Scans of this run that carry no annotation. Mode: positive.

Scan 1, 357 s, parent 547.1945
200.987 6
233.078 18
235.087 5
337.105 100
337.169 5
338.106 27
503.275 5

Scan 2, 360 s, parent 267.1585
87.041 34
123.115 19
127.070 22
146.109 24
177.055 39
203.061 24
209.128 18
211.142 27
220.109 15
233.067 16
238.126 28
249.148 36
257.120 16
267.156 100

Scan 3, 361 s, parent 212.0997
97.066 13
105.036 19
105.064 8
106.050 9
149.060 100
150.064 27
151.068 7
151.086 11
154.966 8
155.080 8
160.985 8
169.118 9
195.116 8
197.111 7

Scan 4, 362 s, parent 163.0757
74.981 34
105.034 56
139.978 48
140.993 56
163.076 100

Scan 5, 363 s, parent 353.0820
197.014 60
204.097 43
207.181 34
251.267 38
291.010 49
291.088 43
297.102 38
314.090 37
331.191 34
331.318 36
332.310 48
332.705 46
351.115 38
351.214 100

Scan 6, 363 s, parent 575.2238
233.080 15
261.110 37
262.114 23
265.145 14
332.350 12
333.224 14
337.105 55
338.103 22
365.136 100
366.140 25
367.131 13
367.152 13
368.013 12
487.652 13

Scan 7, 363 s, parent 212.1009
77.040 12
105.034 38
106.059 14
109.072 10
123.084 20
134.068 8
136.949 8
149.060 100
150.067 19
175.072 11
185.118 7
195.122 8
197.014 10
203.201 8

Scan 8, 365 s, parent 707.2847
233.199 29
309.166 26
317.984 24
324.322 26
350.159 24
365.136 100
365.185 24
367.201 36
391.241 25
391.281 25
407.023 25
411.076 20
672.318 25
700.402 27

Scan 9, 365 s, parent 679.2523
337.105 48
338.107 11
365.137 100
365.182 6
366.139 23

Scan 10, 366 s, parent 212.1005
105.037 32
106.036 9
107.089 9
109.106 7
123.078 9
127.010 8
137.026 9
149.062 100
150.066 11
151.072 8
153.094 8
172.107 10
173.157 9
179.101 7

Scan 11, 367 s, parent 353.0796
116.150 36
121.059 46
163.149 34
168.043 34
197.009 38
297.318 31
301.000 34
313.055 39
331.184 78
331.305 61
335.281 33
351.179 33
351.216 35
353.081 100

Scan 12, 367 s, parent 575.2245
97.989 15
179.959 13
233.083 13
261.114 39
303.066 14
310.917 14
336.039 13
337.104 75
338.114 31
365.138 100
366.135 35
386.944 14
541.174 12
553.064 16

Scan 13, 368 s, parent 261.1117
93.056 12
101.061 18
130.050 13
143.107 12
167.027 14
167.073 13
207.141 18
209.063 15
221.120 12
222.055 14
240.076 13
243.181 13
246.120 15
261.113 100

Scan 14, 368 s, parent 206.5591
105.038 44
106.904 29
160.986 38
179.000 100
188.105 40
189.876 38
194.980 54
197.012 41

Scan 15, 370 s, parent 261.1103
101.058 11
143.109 13
173.076 11
178.997 9
183.141 10
201.154 9
205.086 15
209.149 14
224.073 13
225.149 11
227.161 16
228.171 13
242.143 13
261.114 100

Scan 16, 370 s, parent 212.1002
105.033 32
106.894 6
125.986 6
137.944 8
149.061 100
150.065 15
151.074 10
151.116 8
155.157 11
176.189 5
193.119 7
195.102 7

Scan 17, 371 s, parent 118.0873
91.054 10
110.024 1
118.087 100

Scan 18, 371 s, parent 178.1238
91.056 20
101.944 27
107.071 12
119.053 50
119.084 22
135.969 19
155.039 23
163.129 22
167.070 29
178.126 100

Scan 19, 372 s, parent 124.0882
86.901 6
95.046 31
95.088 33
100.035 35
124.087 100

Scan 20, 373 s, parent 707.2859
181.078 20
307.018 14
309.017 16
337.123 22
351.933 15
365.139 100
365.205 17
366.148 24
394.098 15
395.117 20
408.023 20
548.651 18
576.248 19
705.300 15

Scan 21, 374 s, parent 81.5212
79.017 100
79.035 16
79.517 58

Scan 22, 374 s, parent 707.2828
207.986 23
233.196 27
234.975 29
244.059 23
267.009 23
308.007 26
338.119 25
363.153 26
365.136 100
366.140 69
407.075 24
409.055 26
584.656 25
650.215 28

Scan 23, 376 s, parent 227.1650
81.082 28
105.035 33
127.108 23
138.098 19
147.871 22
149.059 100
159.044 28
162.976 32
185.137 31
209.156 31
211.093 46
211.157 17
212.146 28
227.168 19

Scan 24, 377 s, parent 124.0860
89.520 57
91.031 68
101.528 53
111.681 5
124.087 100

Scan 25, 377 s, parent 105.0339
77.038 53
78.590 43
83.515 55
93.023 59
105.034 100

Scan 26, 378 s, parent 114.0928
81.513 9
103.505 31
111.513 38
114.092 100

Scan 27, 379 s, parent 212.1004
105.034 39
106.037 15
126.969 8
149.060 100
149.853 4
150.061 24
158.834 10
168.081 11
175.120 9
193.127 6
197.159 10

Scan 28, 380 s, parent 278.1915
91.051 26
111.123 26
123.089 27
141.098 25
155.091 26
156.088 25
191.088 38
216.056 24
220.145 27
221.099 30
225.113 31
235.085 28
259.171 24
278.192 100

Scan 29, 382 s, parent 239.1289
105.035 60
131.004 31
134.956 29
139.154 28
155.113 30
163.077 100
163.149 31
164.077 29
165.085 31
198.009 33
217.153 30
221.196 36
233.047 34
239.127 32

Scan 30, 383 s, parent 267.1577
113.058 32
121.108 74
173.092 52
179.136 49
190.128 63
194.007 64
209.112 47
210.125 40
221.154 100
233.196 47
233.223 40
242.903 48
249.151 67
251.161 56

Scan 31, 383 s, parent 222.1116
95.048 35
105.033 100
125.102 55
160.998 37
179.008 41
197.045 15
204.114 37
204.137 16
222.108 49

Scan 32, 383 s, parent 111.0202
87.003 100
97.031 75
99.015 90
99.935 10
99.949 29
100.013 66

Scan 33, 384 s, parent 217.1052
105.036 68
135.925 56
139.114 56
147.987 74
151.948 64
153.878 64
160.990 68
174.962 78
183.109 67
195.055 86
197.018 99
198.112 76
201.126 72
204.057 100

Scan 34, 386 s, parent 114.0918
104.011 15
114.092 100

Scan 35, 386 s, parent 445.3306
81.079 60
97.082 57
97.101 48
117.089 57
130.172 52
175.139 53
202.977 47
204.156 50
233.078 100
285.072 52
309.225 57
332.016 60
427.075 57
443.299 53

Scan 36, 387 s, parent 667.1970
267.064 27
320.940 27
323.176 28
337.104 44
338.119 30
351.193 32
351.365 37
353.080 100
353.200 32
354.086 45
357.141 27
399.192 27
462.088 28
465.037 29

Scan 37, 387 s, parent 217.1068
105.036 100
124.125 23
129.070 23
151.948 25
163.053 28
174.959 23
183.104 24
197.013 32
197.082 28
202.889 33
206.218 23
207.067 25
215.023 23
217.104 87

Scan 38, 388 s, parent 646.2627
149.059 85
150.059 33
195.115 34
257.187 35
295.964 25
315.126 63
329.944 26
333.201 31
337.106 100
345.058 30
365.130 28
369.879 26
543.195 28
627.294 32

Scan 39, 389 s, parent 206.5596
105.035 100
149.062 47
150.066 38
160.988 30
179.010 51
185.115 40
194.979 64
195.057 50
197.011 34

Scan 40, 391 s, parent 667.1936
146.172 26
167.085 22
266.924 30
337.105 25
351.122 28
352.121 23
353.080 100
354.011 29
354.073 31
355.267 28
385.181 21
431.924 29
434.075 24
442.130 23

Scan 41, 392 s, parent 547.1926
191.941 4
233.080 20
234.084 6
337.106 100
338.108 18

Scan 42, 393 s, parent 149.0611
105.033 29
106.040 7
121.951 4
123.921 4
128.022 3
149.062 100

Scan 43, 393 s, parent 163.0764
95.067 28
105.033 34
131.883 38
159.044 29
163.077 100

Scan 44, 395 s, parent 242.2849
85.120 12
94.041 12
99.117 26
105.038 12
113.131 11
123.080 11
133.108 16
181.123 16
197.187 11
209.151 19
223.170 12
224.124 13
225.158 11
242.286 100

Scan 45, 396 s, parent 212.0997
105.034 29
106.036 10
106.871 6
135.110 7
149.060 100
150.064 38
152.981 6
177.114 7
179.024 8
194.120 8
195.169 9

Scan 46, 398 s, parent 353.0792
101.062 39
147.086 49
151.096 44
227.164 43
233.028 32
268.131 45
303.180 32
319.233 48
331.188 38
332.299 35
335.201 37
337.205 35
351.216 100
353.080 73

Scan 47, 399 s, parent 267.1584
98.985 37
111.119 39
135.085 33
135.145 44
149.136 59
155.118 44
190.141 49
212.148 59
225.035 17
228.036 17
249.150 28
263.070 26
263.093 35
267.156 100

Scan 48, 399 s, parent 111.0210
87.004 100
87.052 14
88.003 66
88.020 54
99.009 14
107.015 58
109.027 63
111.023 60

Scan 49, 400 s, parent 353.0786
97.103 28
99.082 37
123.115 32
136.989 36
141.090 29
181.040 36
201.140 45
211.108 34
289.250 28
312.911 29
331.303 71
334.292 32
351.217 33
353.077 100

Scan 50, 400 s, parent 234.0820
122.157 3
131.011 27
151.082 26
175.109 7
186.134 24
194.949 16
204.134 24
215.203 17
220.133 15
231.931 20
234.080 100

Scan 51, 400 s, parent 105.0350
105.035 100
105.209 13

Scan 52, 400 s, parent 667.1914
119.992 46
186.079 37
233.078 41
235.173 37
249.000 42
337.107 86
351.186 46
352.115 39
353.076 100
354.098 43
355.073 37
447.203 37
548.333 39
663.476 48

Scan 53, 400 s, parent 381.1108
109.061 94
171.004 64
173.084 70
201.087 65
221.146 95
225.107 83
227.083 86
246.023 89
257.130 100
281.246 65
338.159 87
341.222 68
363.265 91
363.303 67

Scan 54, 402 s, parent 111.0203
87.004 61
88.008 56
88.021 53
91.006 68
97.009 27
99.013 100
99.897 17
99.946 30
100.012 73
100.026 26

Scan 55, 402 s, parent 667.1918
188.814 53
253.981 48
270.888 55
298.889 39
317.130 43
337.177 39
339.114 44
350.259 40
353.078 100
397.165 43
412.047 48
419.082 45
433.148 44
552.011 54

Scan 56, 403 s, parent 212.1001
89.063 17
98.919 16
105.033 72
106.038 21
111.106 17
133.091 24
140.147 23
149.060 100
150.063 20
152.009 20
166.164 17
179.074 21
188.072 18
191.058 20

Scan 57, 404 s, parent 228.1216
101.064 30
105.034 29
109.069 22
118.968 21
127.077 22
127.117 26
143.988 24
149.061 100
150.057 23
193.080 29
196.916 21
209.158 30
210.153 24
211.101 26

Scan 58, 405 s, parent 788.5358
87.045 45
145.087 55
262.870 46
278.051 45
335.939 40
337.105 47
371.168 41
445.232 46
448.017 41
475.043 52
475.108 40
475.997 53
783.333 41
788.525 100

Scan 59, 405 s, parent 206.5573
94.921 5
105.035 100
106.036 59
117.908 5
125.072 51
147.079 33
165.112 35
180.196 5
195.066 65
197.011 46
197.095 21

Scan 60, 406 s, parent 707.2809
107.963 16
299.756 15
322.023 12
337.110 21
338.111 13
351.219 12
365.132 100
366.134 23
366.180 13
367.137 14
390.045 13
408.044 13
462.147 18
703.540 15

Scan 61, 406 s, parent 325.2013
163.075 84
170.113 72
172.125 91
177.093 68
183.103 50
192.981 73
242.054 62
265.248 47
267.125 82
269.023 100
291.156 53
302.056 92
307.173 69
307.225 92

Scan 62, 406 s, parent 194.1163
133.110 91
141.982 88
152.028 51
176.918 68
192.161 100

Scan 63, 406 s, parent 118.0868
76.930 9
89.486 12
89.569 10
96.481 11
116.053 1
118.087 100

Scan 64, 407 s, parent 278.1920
93.068 16
105.073 18
149.068 14
163.081 15
179.109 16
191.091 14
204.097 15
230.248 16
233.127 30
233.159 16
234.143 15
237.094 16
256.888 13
278.192 100

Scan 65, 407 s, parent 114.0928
82.000 22
97.066 31
114.093 100

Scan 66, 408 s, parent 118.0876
85.941 9
118.088 100

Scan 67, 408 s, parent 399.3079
87.108 24
143.005 24
160.995 48
161.142 29
197.017 27
197.132 23
233.086 25
235.142 32
283.052 27
338.093 23
338.119 23
340.231 25
379.310 24
399.306 100

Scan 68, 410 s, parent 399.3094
125.093 11
177.162 13
187.008 15
187.027 15
189.134 15
195.061 11
256.159 15
268.056 14
312.303 13
337.105 11
337.203 10
343.131 10
397.285 10
399.312 100

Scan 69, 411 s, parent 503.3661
101.095 62
117.093 100
137.105 48
146.115 69
149.066 54
175.135 91
188.095 45
213.025 58
229.035 67
233.177 51
293.022 47
366.140 48
401.161 50
488.145 51

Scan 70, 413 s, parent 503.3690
99.084 50
115.075 58
117.094 73
135.104 47
175.136 59
197.190 54
204.154 100
233.075 87
239.095 46
318.038 47
338.127 50
419.193 48
419.970 48
495.339 53

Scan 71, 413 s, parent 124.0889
91.029 100

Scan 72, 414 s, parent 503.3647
115.074 62
117.091 96
175.135 100
204.154 57
233.176 80
262.107 62
372.185 56
374.089 58
385.053 67
408.074 41
441.124 51
475.413 46
501.341 72
503.361 46

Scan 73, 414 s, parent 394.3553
85.103 37
153.023 32
189.003 30
189.164 32
195.123 44
196.138 51
213.022 34
349.304 34
372.860 34
374.166 39
377.318 100
378.348 30
379.306 43
392.240 45

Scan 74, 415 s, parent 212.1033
101.932 10
105.035 15
105.052 13
110.080 13
124.946 19
149.060 100
150.065 14
160.986 9
184.132 10
188.973 10
191.039 10
193.130 14
195.116 10
208.095 13

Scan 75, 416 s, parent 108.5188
85.226 5
98.014 54
98.514 100

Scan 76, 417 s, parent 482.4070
87.040 36
151.092 39
166.095 55
197.070 64
316.278 35
322.053 33
337.104 100
340.280 34
387.245 34
432.053 45
440.027 43
442.069 39
466.379 47
468.865 38

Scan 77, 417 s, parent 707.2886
177.112 17
311.201 18
319.028 15
332.046 15
337.371 15
365.136 100
365.185 23
366.147 51
367.198 15
395.064 20
407.108 16
549.550 20
580.257 18
668.068 18

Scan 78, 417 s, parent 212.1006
78.114 9
105.036 52
107.087 14
125.892 4
135.113 13
137.096 18
149.061 100
149.085 10
149.109 5
150.065 29
156.073 12
172.956 7
172.977 4

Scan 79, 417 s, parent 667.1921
108.090 36
117.094 26
252.138 27
255.107 23
261.123 23
337.108 47
353.076 100
353.156 24
354.081 35
354.110 26
365.136 32
539.992 23
663.449 38
664.276 23

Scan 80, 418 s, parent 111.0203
87.005 85
98.004 80
100.012 100
100.038 81
100.898 16
102.014 24
109.025 82
109.039 76

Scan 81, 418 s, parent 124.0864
81.523 28
100.416 3
124.089 100

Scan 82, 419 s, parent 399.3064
85.074 18
109.108 17
123.044 19
163.073 20
163.111 17
296.310 16
308.282 18
336.318 19
339.076 16
359.097 18
379.274 19
379.320 17
397.121 18
399.306 100

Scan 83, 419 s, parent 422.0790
133.087 40
135.087 50
149.062 61
162.979 46
173.154 59
180.990 88
220.086 51
233.086 41
237.063 53
257.117 48
267.159 44
346.122 51
365.142 100
413.338 41

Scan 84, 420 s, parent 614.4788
178.997 42
219.140 43
229.049 68
297.129 43
337.100 100
353.080 43
354.921 51
365.148 57
371.149 47
405.103 48
434.078 46
576.564 52
581.261 43
597.459 64

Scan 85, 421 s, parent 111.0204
87.004 83
88.007 83
88.998 92
91.012 70
99.015 100
100.010 71

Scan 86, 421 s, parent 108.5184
79.584 4
89.510 54
97.511 41
98.014 100
98.513 44
99.951 43
104.669 35

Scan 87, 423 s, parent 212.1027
97.060 15
105.037 17
109.096 16
110.977 16
123.148 12
133.101 15
149.061 100
150.062 12
153.089 14
155.976 13
196.100 7

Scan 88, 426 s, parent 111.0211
86.941 81
87.004 77
98.010 99
101.009 100

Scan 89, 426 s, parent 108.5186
98.020 26
98.515 100

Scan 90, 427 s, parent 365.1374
111.117 6
145.088 8
160.996 6
184.070 6
219.114 6
223.096 9
233.184 7
284.959 6
308.105 6
322.252 5
344.167 4
345.226 6
363.221 5
365.138 100

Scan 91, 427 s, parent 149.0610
74.944 9
105.035 50
106.036 10
111.972 9
122.061 14
149.062 100

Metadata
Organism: Homo sapiens
Instrument: maXis
Preparation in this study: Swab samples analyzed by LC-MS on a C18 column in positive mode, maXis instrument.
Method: C18 column, positive mode, maXis
Material: skin swab, foot
Title: Surferbiome London
Accession: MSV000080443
